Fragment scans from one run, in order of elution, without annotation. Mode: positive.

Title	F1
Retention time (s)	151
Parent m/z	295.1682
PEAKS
101.9506,999;
112.0954,554;
182.9319,554;
195.9302,554;
207.9485,601;
215.0918,609;
236.9531,570;
255.9691,562;
257.0688,546;
260.9210,804

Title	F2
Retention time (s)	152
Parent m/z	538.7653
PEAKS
140.9676,341;
147.0783,375;
244.1297,999;
245.1403,316;
362.1896,283;
415.8850,304;
417.2133,312;
444.8184,329;
477.2617,287;
498.4987,479

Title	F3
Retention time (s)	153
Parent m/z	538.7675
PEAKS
120.0840,566;
244.1340,889;
245.1361,708;
391.8819,566;
421.5007,590;
432.8492,559;
473.5113,614;
498.4955,999;
498.9891,661;
507.5113,802

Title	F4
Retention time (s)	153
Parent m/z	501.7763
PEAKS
127.0872,548;
155.0823,999;
376.2156,472;
381.2079,603;
399.3554,451;
440.7395,465;
450.2454,458;
456.7231,534;
468.8199,486;
478.7094,513

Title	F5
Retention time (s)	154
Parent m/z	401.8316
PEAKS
127.0875,999;
301.7852,540;
309.1522,584;
317.7920,540;
318.0049,562;
326.8638,651;
330.1174,577;
363.1599,533;
389.3998,629;
400.2070,599

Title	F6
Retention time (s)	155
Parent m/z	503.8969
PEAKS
155.0837,446;
244.1284,700;
253.1356,570;
290.1040,480;
402.8910,474;
424.7524,711;
455.2168,457;
488.8824,491;
493.5591,474;
503.9027,999

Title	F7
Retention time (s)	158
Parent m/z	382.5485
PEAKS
155.0826,365;
173.0926,355;
177.0156,279;
213.1275,999;
226.1251,334;
244.1669,469;
294.1587,427;
327.8720,276;
329.9006,372;
331.2189,386

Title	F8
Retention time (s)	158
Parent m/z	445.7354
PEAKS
112.0522,446;
136.0636,999;
197.1310,386;
201.1278,437;
335.1773,321;
346.1083,335;
361.2110,339;
369.7010,335;
396.8498,321;
422.2529,330

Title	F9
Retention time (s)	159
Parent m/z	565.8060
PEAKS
126.0536,613;
244.1313,613;
266.1190,751;
363.1674,449;
388.8959,470;
473.2692,766;
473.7687,999;
501.7766,698;
551.9428,428;
556.8048,539

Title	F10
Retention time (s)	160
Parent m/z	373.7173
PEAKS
112.0508,405;
127.0878,597;
129.1033,999;
147.0768,250;
155.0798,367;
254.1632,293;
283.1396,247;
283.1792,347;
341.1855,296;
349.1896,235

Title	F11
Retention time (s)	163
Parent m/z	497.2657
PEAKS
127.0880,999;
155.0834,951;
244.1306,252;
252.1367,289;
345.6916,210;
369.1833,335;
419.7211,228;
420.2211,234;
433.2385,215;
497.2682,811

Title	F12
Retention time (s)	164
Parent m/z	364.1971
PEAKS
115.0883,389;
127.0878,983;
129.1010,999;
155.0831,443;
167.1223,474;
187.1435,486;
226.1179,404;
244.1300,377;
252.1349,459;
338.9140,556

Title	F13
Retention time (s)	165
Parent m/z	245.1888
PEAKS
101.9480,964;
107.0515,999;
110.0713,911;
129.1028,631;
134.9432,666;
137.9873,596;
157.0368,666;
165.1292,675;
194.9091,657;
204.9973,622

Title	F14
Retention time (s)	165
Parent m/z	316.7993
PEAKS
116.0694,409;
120.0823,904;
127.0890,490;
129.1015,999;
136.0777,649;
196.9483,363;
215.7900,350;
258.0909,363;
267.0884,627;
273.8967,413

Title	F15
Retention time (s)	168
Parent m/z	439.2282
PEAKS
182.0268,145;
183.0320,245;
209.0135,232;
210.0218,645;
211.0246,319;
212.0204,171;
227.0252,147;
313.0638,874;
314.0656,999;
315.0627,622

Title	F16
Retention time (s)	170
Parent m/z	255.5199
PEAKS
126.0130,999;
127.0203,230;
129.0076,192;
138.0117,262;
161.0137,243;
179.9663,196;
197.9757,244;
199.9805,210;
217.9897,210;
227.0250,249

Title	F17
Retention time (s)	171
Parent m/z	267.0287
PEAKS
126.0134,999;
138.0133,209;
161.9548,324;
163.9598,215;
164.9982,228;
173.0231,382;
181.9689,240;
197.9785,203;
199.9825,266;
210.0225,222

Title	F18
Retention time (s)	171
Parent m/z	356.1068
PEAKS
110.0733,509;
112.0849,257;
124.0528,257;
126.0129,999;
127.0226,432;
129.1050,374;
166.0295,300;
183.0336,398;
209.0151,629;
210.0235,599

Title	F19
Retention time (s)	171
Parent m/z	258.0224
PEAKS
124.9923,187;
126.0132,999;
138.0119,358;
142.0113,271;
163.9583,308;
179.9650,151;
181.9722,292;
199.9843,253;
208.0283,159;
236.9505,201

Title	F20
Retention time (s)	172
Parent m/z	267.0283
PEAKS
126.0135,999;
161.9560,623;
163.9564,486;
179.9643,439;
181.9691,529;
199.0286,486;
210.0243,823;
220.9838,690;
227.0228,588;
264.9757,580

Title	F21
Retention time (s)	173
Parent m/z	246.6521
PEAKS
95.0581,265;
120.0822,192;
132.1039,225;
140.0825,253;
144.9797,168;
152.0829,208;
197.1015,431;
215.1151,173;
232.1406,999;
233.9403,204

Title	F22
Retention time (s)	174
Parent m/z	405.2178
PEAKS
118.0881,322;
129.1036,999;
132.0765,354;
147.0792,336;
170.1279,340;
219.0768,358;
244.0467,381;
253.0735,350;
263.8975,350;
339.3402,340

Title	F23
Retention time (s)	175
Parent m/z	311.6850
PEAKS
120.0815,999;
129.1021,947;
131.1176,292;
156.0781,290;
173.1307,394;
190.9259,229;
195.1148,634;
226.1605,295;
239.1520,252;
240.1463,258

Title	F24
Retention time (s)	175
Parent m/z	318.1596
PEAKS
129.1032,999;
136.0746,593;
174.0598,212;
200.1432,252;
226.1227,295;
244.1742,215;
271.0614,264;
285.0926,243;
296.9128,270;
303.1004,224

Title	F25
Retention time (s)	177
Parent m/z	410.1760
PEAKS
129.1029,999;
155.0841,461;
181.0641,367;
201.1247,659;
229.1545,681;
244.1214,417;
331.1306,394;
335.8626,488;
370.8825,717;
388.8908,632

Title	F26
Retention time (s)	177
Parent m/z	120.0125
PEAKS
103.0562,376;
106.0665,999;
116.9296,948

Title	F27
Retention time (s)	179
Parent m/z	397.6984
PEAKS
110.0742,999;
120.0836,589;
123.0595,408;
139.0531,320;
231.1292,287;
313.1014,299;
321.1662,389;
335.1700,266;
356.1961,247;
395.2141,247

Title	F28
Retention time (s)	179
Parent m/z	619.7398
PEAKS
148.0630,807;
155.0816,777;
332.2216,629;
345.1447,999;
412.1878,644;
425.2107,940;
453.2343,644;
458.2176,843;
553.7064,762;
559.2441,821

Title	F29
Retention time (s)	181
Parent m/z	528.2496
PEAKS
136.0783,999;
159.1136,539;
242.1291,821;
316.1585,579;
323.1575,677;
378.7057,592;
386.7321,657;
472.1135,506;
509.5316,572;
528.2564,808

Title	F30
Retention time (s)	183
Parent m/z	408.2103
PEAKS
102.0565,177;
119.0503,238;
120.0795,351;
132.1067,248;
136.0746,999;
233.0963,187;
235.1224,376;
250.1175,223;
251.1045,317;
370.8767,175

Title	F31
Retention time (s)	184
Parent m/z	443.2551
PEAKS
99.0550,46;
127.0868,65;
136.0756,50;
142.0860,91;
159.1136,82;
170.0828,60;
187.1098,356;
188.1127,103;
229.1570,999;
230.1619,106

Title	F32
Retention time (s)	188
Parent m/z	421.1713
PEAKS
129.1036,732;
132.0992,579;
136.0765,802;
166.0864,789;
189.1398,535;
299.1392,999;
321.0965,554;
328.1280,827;
333.1364,827;
354.6616,516

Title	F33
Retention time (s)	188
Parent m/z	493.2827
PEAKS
129.1050,680;
136.0769,638;
156.0777,999;
166.0878,619;
173.1331,588;
244.1338,460;
300.1727,509;
351.0465,460;
366.2422,515;
382.1371,693

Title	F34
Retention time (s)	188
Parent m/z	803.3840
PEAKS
297.1564,398;
343.2006,333;
366.1470,323;
462.1901,313;
477.2709,313;
522.2470,323;
522.7565,298;
618.9362,308;
801.3562,338;
803.3855,999

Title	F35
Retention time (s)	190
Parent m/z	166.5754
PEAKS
99.9524,892;
107.9994,678;
116.0468,690;
124.9945,773;
125.0368,785;
125.9732,868;
134.9799,701;
142.0246,738;
155.0663,738;
163.0672,999

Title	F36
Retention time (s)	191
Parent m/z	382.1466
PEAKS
106.0668,999;
118.0655,445;
128.0521,386;
160.0442,964;
173.0717,822;
178.0869,875;
200.0397,617;
201.0678,868;
218.0283,441;
333.0963,423

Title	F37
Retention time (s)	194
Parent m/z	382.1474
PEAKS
106.0654,999;
107.0665,336;
118.0663,342;
120.0802,481;
121.0674,382;
146.0610,398;
160.0432,506;
178.0880,601;
187.0560,426;
323.2362,330

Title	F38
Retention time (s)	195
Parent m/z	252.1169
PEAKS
140.0122,603;
158.0535,629;
168.9237,732;
177.0805,646;
217.9324,698;
218.9392,680;
221.9316,612;
234.9436,887;
235.9375,896;
236.9472,999

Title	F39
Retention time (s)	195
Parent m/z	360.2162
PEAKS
120.0802,988;
141.1004,578;
143.1178,618;
156.1036,623;
167.0835,528;
184.1008,589;
201.1259,999;
289.2131,517;
290.8918,606;
356.1398,477

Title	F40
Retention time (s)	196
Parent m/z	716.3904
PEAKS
279.1456,671;
285.1538,591;
335.1736,591;
411.2563,729;
496.2417,707;
498.2336,591;
585.7063,707;
627.3414,999;
628.3377,817;
694.8243,766

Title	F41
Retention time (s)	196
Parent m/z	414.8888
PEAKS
116.0728,999;
136.0751,505;
157.1141,274;
174.0913,412;
229.1532,295;
281.1205,299;
353.8861,380;
377.0769,270;
389.8661,281;
413.2666,352

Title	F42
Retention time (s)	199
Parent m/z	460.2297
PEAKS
120.0805,291;
136.0773,273;
215.1378,240;
263.1396,774;
315.1660,332;
317.0811,284;
321.0997,322;
329.1642,498;
407.1290,999;
416.7123,294

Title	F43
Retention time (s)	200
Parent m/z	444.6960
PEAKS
127.0565,274;
136.0765,999;
229.1565,238;
261.1695,187;
330.1101,185;
348.0289,185;
357.8658,258;
373.2565,181;
399.6737,197;
428.1410,231

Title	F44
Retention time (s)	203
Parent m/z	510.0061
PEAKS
116.0704,822;
132.1016,999;
136.0746,902;
201.1262,677;
230.0804,878;
325.1605,693;
343.1656,830;
425.6828,612;
430.1950,660;
492.7537,604

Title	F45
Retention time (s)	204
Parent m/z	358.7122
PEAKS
116.0731,304;
120.0820,203;
173.1290,999;
174.1338,230;
195.1142,205;
237.1414,265;
254.1649,609;
255.1696,205;
259.1502,252;
320.8958,178

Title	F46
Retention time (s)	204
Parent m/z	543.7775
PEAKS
173.0957,435;
424.1577,516;
451.4884,693;
469.7813,664;
480.4899,999;
498.5004,664;
507.5015,970;
507.9946,531;
512.2396,449;
516.5071,425

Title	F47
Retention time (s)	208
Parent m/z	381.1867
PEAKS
127.0880,999;
226.1068,527;
232.1144,305;
243.1800,325;
299.0566,293;
330.8908,313;
337.8570,278;
339.4025,281;
353.1579,313;
358.6795,278

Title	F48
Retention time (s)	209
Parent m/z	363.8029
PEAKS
119.0489,356;
136.0781,999;
301.9027,207;
305.8815,209;
306.6657,225;
310.9149,237;
316.1656,270;
320.9059,361;
321.0965,278;
338.9139,247

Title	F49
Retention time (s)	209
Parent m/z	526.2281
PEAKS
132.1023,999;
330.4031,617;
355.1668,782;
358.1746,678;
366.8671,643;
369.2121,599;
408.7444,695;
413.3927,773;
501.7047,660;
511.5056,669

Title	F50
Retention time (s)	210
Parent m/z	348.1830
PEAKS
112.0900,200;
120.0819,450;
121.0866,183;
140.0805,185;
157.1099,190;
181.1008,173;
227.1095,350;
258.1569,466;
263.1444,211;
286.1540,999

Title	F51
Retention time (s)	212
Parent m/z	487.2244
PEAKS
120.0822,999;
136.0750,209;
143.1162,152;
191.0331,119;
197.1075,139;
207.1116,138;
294.9000,146;
352.8741,158;
383.3441,112;
409.1670,133

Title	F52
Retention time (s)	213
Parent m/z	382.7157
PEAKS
106.0496,97;
127.0857,143;
142.0852,142;
187.1091,999;
188.1126,115;
191.1223,136;
211.1461,268;
316.1883,109;
338.6550,108;
350.2021,104

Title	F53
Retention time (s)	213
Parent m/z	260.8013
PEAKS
115.9688,382;
136.9489,248;
154.0756,258;
189.0824,255;
200.9324,513;
200.9569,258;
218.9440,399;
221.9553,265;
226.1359,261;
236.9489,999

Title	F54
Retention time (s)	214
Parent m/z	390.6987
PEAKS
149.0257,300;
167.0400,270;
324.1799,999;
324.6783,511;
333.1858,403;
338.1812,273;
338.6732,252;
347.1778,252;
360.1977,254;
373.1805,289

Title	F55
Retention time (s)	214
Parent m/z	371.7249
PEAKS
106.0503,497;
211.1460,999;
260.2600,440;
310.2214,435;
312.1584,761;
326.0619,383;
329.8858,373;
334.8640,435;
336.8824,393;
351.1434,373

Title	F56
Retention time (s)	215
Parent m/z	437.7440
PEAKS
120.0808,540;
129.1040,454;
197.1313,999;
207.1228,468;
215.1416,568;
235.1198,500;
263.1443,545;
266.1298,427;
273.1379,409;
301.1309,440

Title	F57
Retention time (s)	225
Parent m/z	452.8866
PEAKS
254.1183,758;
286.1469,516;
287.1476,999;
368.6889,550;
370.8844,865;
384.3540,577;
413.2107,523;
414.8183,503;
415.7917,503;
450.7311,523

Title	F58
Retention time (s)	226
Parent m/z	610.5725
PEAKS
227.1766,448;
324.7097,544;
330.1886,334;
338.2011,999;
338.7097,633;
372.7383,359;
386.7293,537;
387.2367,331;
420.0107,299;
435.2624,462

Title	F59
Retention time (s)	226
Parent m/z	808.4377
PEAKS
229.1571,999;
338.2047,338;
341.1817,429;
408.2295,373;
435.2084,328;
595.4469,469;
634.7562,348;
728.0792,308;
728.4175,469;
784.8373,358

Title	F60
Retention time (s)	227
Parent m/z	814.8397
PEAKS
229.1552,594;
568.9413,280;
644.0208,299;
676.3981,295;
680.4207,303;
811.8375,447;
812.3320,999;
812.8489,541;
813.3356,360;
814.8333,507

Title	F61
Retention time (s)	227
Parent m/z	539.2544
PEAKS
120.0804,188;
183.1536,123;
187.1051,180;
231.1181,312;
249.1277,194;
263.1428,999;
264.1449,168;
277.1178,141;
395.4843,162;
451.4992,115

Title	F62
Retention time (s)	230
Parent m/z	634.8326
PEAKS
324.2018,511;
338.2018,999;
373.2195,460;
386.7326,657;
387.2364,798;
387.7337,839;
435.2618,708;
465.2829,422;
551.5034,399;
631.2112,366

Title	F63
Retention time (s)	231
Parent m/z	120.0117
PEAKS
100.9497,740;
103.0551,999;
116.9339,666

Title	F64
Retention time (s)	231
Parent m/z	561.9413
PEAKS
120.0797,326;
127.0875,999;
155.0829,528;
200.1086,304;
233.1310,475;
395.6851,304;
397.6868,312;
442.7557,361;
525.6728,308;
560.3139,475

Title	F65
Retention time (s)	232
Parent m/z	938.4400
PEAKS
229.1495,251;
407.2007,251;
466.3625,295;
545.7639,254;
559.7596,258;
623.7918,999;
687.0453,262;
722.3723,328;
796.6263,277;
933.9553,265

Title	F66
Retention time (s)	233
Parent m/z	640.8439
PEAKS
136.0798,188;
263.1421,999;
264.1446,464;
273.1855,190;
426.8333,188;
435.2541,201;
436.7834,190;
450.8241,210;
504.8210,207;
507.7836,210

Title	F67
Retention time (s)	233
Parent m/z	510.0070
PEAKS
229.1374,432;
370.8835,496;
388.8911,999;
390.8071,477;
403.1826,445;
404.8628,445;
410.3635,451;
428.8463,438;
474.7247,516;
498.5046,612

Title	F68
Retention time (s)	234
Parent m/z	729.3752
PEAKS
136.0793,524;
264.1452,999;
323.1770,456;
570.2990,514;
570.7990,534;
599.7720,402;
707.4082,432;
714.7105,359;
721.9487,388;
729.3749,936

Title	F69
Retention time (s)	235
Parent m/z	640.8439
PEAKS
263.1418,999;
397.2265,361;
407.2409,350;
431.2028,361;
505.7963,403;
509.7883,398;
519.4310,382;
533.3252,502;
634.2950,340;
638.9197,350

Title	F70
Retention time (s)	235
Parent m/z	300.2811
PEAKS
123.1179,305;
124.1238,438;
140.1442,999;
182.8808,256;
194.9087,305;
230.9347,479;
235.1706,305;
263.7394,256;
264.2403,305;
264.8942,256

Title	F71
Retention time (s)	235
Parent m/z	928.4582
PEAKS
91.0661,626;
204.0865,648;
292.1037,736;
600.2108,681;
708.3348,637;
738.9130,702;
748.4161,999;
810.8017,648;
813.8080,801;
928.4673,911

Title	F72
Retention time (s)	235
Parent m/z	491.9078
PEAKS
127.0884,790;
136.0780,596;
155.0818,999;
166.0948,318;
233.1258,403;
317.0899,310;
353.0817,252;
400.2389,283;
429.8277,263;
454.1558,267

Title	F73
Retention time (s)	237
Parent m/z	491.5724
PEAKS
127.0880,589;
155.0833,999;
177.1056,554;
340.9074,439;
353.1527,485;
379.1202,387;
389.7416,416;
419.3828,393;
437.3534,393;
440.4053,479

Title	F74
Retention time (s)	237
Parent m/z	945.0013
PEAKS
244.1317,999;
385.1699,679;
486.7418,766;
603.3158,814;
680.3329,921;
757.3609,747;
778.2443,679;
853.5875,854;
924.0920,708;
945.0076,863

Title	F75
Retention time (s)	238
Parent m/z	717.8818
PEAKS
127.0858,234;
226.1317,223;
238.1138,266;
263.1407,999;
264.1464,414;
413.2714,223;
440.7019,244;
585.2862,330;
586.8773,276;
715.3864,220

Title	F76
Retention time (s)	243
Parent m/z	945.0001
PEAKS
102.0605,530;
135.0018,460;
205.0942,469;
229.1615,513;
245.0863,504;
518.2297,548;
755.7296,486;
811.1531,557;
856.3691,663;
945.0026,999

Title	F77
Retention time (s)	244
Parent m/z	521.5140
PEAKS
288.8816,393;
408.8691,438;
442.4883,399;
444.1093,517;
451.4954,595;
452.0008,634;
458.5007,365;
480.4731,421;
498.4997,674;
507.5105,999

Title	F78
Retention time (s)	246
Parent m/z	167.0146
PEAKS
95.0477,770;
119.0851,229;
134.9445,770;
140.0381,999;
142.0282,782;
146.0937,72;
163.9957,951

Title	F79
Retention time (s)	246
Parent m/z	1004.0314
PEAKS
116.0704,272;
204.1007,300;
364.1618,263;
489.3666,263;
666.8307,263;
736.8101,268;
864.0389,272;
897.0858,263;
944.0013,999;
944.9742,268

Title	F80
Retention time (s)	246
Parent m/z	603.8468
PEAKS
129.1063,479;
201.1258,999;
219.1265,381;
219.1651,355;
229.1182,566;
230.1296,402;
376.1818,407;
480.7691,494;
481.7754,469;
552.8737,381

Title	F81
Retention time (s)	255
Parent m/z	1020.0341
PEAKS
279.1346,999;
544.3107,420;
733.0550,541;
735.0662,382;
771.8781,452;
803.6996,388;
842.0442,426;
910.4938,439;
926.1016,433;
938.4676,401

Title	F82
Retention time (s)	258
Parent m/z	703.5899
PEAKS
135.0157,389;
434.8224,347;
436.7459,365;
527.3488,413;
535.4691,377;
579.4376,413;
597.7997,377;
607.7822,395;
614.2415,395;
644.0131,999

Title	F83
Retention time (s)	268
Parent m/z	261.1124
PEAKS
134.9810,229;
184.9293,255;
186.2198,173;
194.9134,180;
200.9273,453;
218.9397,527;
220.9454,166;
222.9556,173;
236.9473,999;
254.9551,224

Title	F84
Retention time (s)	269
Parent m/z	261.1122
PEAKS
115.9653,336;
116.9315,308;
142.9833,327;
182.9373,336;
200.9273,994;
218.9423,597;
230.9232,336;
236.9532,999;
237.9523,488;
254.9599,876

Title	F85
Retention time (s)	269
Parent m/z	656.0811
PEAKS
121.0871,279;
183.1150,256;
200.1508,248;
201.1263,999;
229.1162,527;
407.1887,260;
407.2530,268;
510.8802,275;
514.2640,271;
516.8262,252

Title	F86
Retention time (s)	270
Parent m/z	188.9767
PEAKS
102.9532,848;
118.9483,725;
134.9465,794;
135.1082,588;
136.9559,999;
137.0398,630;
140.0311,876;
140.9652,794;
161.9580,739;
171.0767,807

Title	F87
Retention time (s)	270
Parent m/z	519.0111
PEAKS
222.9972,454;
306.9028,357;
407.6909,460;
414.8183,381;
442.4789,363;
443.1410,418;
451.4853,472;
489.4982,448;
498.4958,388;
507.5037,999

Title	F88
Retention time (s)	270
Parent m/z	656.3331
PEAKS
183.1231,434;
201.1276,999;
202.1266,469;
292.1618,434;
347.6837,448;
348.8648,462;
459.0251,448;
460.3137,469;
461.7580,503;
566.9872,441

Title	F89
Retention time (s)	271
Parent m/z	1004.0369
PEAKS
309.1067,257;
314.1835,315;
412.1433,339;
629.3276,245;
664.7407,298;
682.8420,240;
857.5751,374;
944.0021,999;
945.0075,461;
990.7175,444

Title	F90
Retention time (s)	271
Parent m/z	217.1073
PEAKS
133.9748,475;
134.9464,531;
137.0141,482;
145.9807,468;
146.9755,531;
174.9759,723;
178.9299,468;
191.9431,999;
195.9329,475;
197.9998,482

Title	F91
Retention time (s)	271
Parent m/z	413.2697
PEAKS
274.8965,342;
316.8570,456;
320.8932,402;
329.9041,319;
334.8657,329;
336.8581,339;
352.8769,355;
368.8810,295;
370.8905,999;
388.8924,282

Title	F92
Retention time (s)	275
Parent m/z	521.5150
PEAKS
326.1913,257;
406.3618,328;
424.4805,323;
428.8380,270;
435.8480,373;
443.1494,249;
451.4949,448;
453.8463,303;
507.4991,999;
508.0053,274

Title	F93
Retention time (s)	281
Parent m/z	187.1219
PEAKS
110.9761,508;
115.9653,558;
135.9562,549;
135.9753,516;
138.9311,541;
142.9975,524;
143.9863,999;
148.9533,583;
176.9971,566;
183.9886,558

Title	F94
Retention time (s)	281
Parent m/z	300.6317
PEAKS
163.1481,598;
164.0135,756;
194.9063,868;
200.9193,635;
200.9681,598;
230.9334,999;
234.9062,654;
244.1305,756;
246.0687,635;
264.8942,654

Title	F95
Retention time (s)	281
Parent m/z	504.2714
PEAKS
150.1386,721;
197.0572,710;
302.8821,743;
313.9472,932;
361.8639,710;
363.3457,955;
363.9188,999;
383.8899,777;
412.2888,888;
486.2589,966

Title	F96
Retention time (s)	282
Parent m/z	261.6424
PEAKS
164.9630,225;
173.0660,212;
180.9575,219;
191.1789,205;
200.9299,673;
218.9438,737;
220.9330,235;
221.9227,293;
236.9496,999;
239.9151,242

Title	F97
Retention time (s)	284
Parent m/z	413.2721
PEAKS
255.8864,396;
274.9032,414;
292.9084,713;
296.8785,432;
310.9111,999;
316.8551,761;
337.8972,402;
352.8793,560;
354.8840,426;
370.8843,932

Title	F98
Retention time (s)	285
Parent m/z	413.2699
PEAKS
171.0065,613;
221.9256,571;
283.1731,579;
292.9099,839;
297.8532,529;
316.8510,890;
327.3173,554;
352.8797,965;
370.8877,999;
375.8837,554

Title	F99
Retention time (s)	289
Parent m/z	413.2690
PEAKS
209.9104,602;
292.9092,663;
314.8682,694;
332.8633,884;
334.8698,701;
351.3747,633;
352.8817,793;
368.8857,907;
370.8834,999;
372.8839,717

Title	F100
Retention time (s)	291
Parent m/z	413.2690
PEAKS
230.9243,325;
300.9007,404;
303.8839,335;
316.8552,335;
318.8572,325;
334.8668,632;
340.4189,316;
352.8749,330;
370.8843,999;
388.8988,349

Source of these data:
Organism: Homo sapiens
Mass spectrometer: maXis
Preparation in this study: Sputum extracted sequentially with ethyl acetate then methanol, dried and redissolved in methanol. Bruker maXis qTOF, water/acetonitrile gradient with 0.1% formic acid, 840 s run, positive ion data-dependent MS/MS.
Clinical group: cystic fibrosis
Method: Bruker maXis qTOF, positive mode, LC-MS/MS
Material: sputum
Extract: ethyl acetate then methanol
Title: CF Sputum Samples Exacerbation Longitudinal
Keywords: cystic fibrosis, sputum
Repository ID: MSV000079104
